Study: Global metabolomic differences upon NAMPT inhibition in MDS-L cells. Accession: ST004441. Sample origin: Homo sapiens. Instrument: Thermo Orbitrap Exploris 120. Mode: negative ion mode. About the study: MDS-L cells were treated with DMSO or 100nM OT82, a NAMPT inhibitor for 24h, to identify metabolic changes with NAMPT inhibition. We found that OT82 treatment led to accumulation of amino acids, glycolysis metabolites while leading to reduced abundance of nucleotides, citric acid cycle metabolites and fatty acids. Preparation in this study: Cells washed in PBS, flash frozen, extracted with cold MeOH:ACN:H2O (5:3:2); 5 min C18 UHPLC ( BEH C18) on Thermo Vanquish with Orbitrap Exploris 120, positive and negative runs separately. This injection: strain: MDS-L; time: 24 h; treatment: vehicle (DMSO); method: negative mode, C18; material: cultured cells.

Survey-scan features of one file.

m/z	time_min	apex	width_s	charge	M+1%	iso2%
567.536	3.65	3.1e5	2	1	34	-
445.372	3.65	2.6e5	4	-	-	-
589.518	3.65	1.8e5	3	1	38	-
523.349	3.65	1.2e5	4	1	35	-
351.252	3.65	1.2e5	3	-	-	-
589.469	3.65	1.1e5	3	1	47	-
329.270	3.65	1.1e5	3	-	-	-
236.817	3.65	6.3e4	9	-	-	-
132.900	3.65	3.4e5	8	-	-	-
423.182	3.65	2.8e5	4	1	20	-
137.892	3.65	2.6e5	7	-	-	-
319.241	3.65	1.5e5	3	-	-	-
342.178	3.65	8.1e4	14	-	-	-
344.886	3.65	5.7e4	6	-	-	-
116.904	3.65	5.6e4	10	-	-	-
321.238	3.65	5.0e4	3	-	-	-
227.074	3.65	3.9e4	5	-	-	-
187.025	3.65	3.8e4	2	-	-	-
116.898	3.65	3.6e4	6	-	-	-
487.268	3.65	2.8e4	3	-	-	-
316.779	3.66	3.0e5	9	-	-	-
341.223	3.66	1.5e5	4	-	-	-
383.189	3.66	8.7e4	2	-	-	-
145.027	3.66	6.3e4	5	-	-	-
429.213	3.66	6.1e4	7	-	-	-
116.950	3.66	5.6e4	10	-	-	-
298.156	3.66	5.3e4	1	-	-	-
678.553	3.66	3.4e4	2	-	-	-
82.954	3.66	2.5e5	25	-	-	-
174.887	3.66	2.4e5	45	-	-	-
757.657	3.66	1.8e5	3	1	51	-
234.820	3.67	1.7e5	10	-	-	-
160.943	3.67	1.7e5	7	-	-	-
421.148	3.67	6.2e4	8	-	-	-
116.911	3.67	5.7e4	11	-	-	-
160.938	3.67	3.9e5	14	-	-	-
116.964	3.67	5.7e4	5	-	-	-
116.894	3.67	5.7e4	5	-	-	-
254.852	3.68	1.1e5	8	-	-	-
155.866	3.68	8.8e4	11	-	-	-
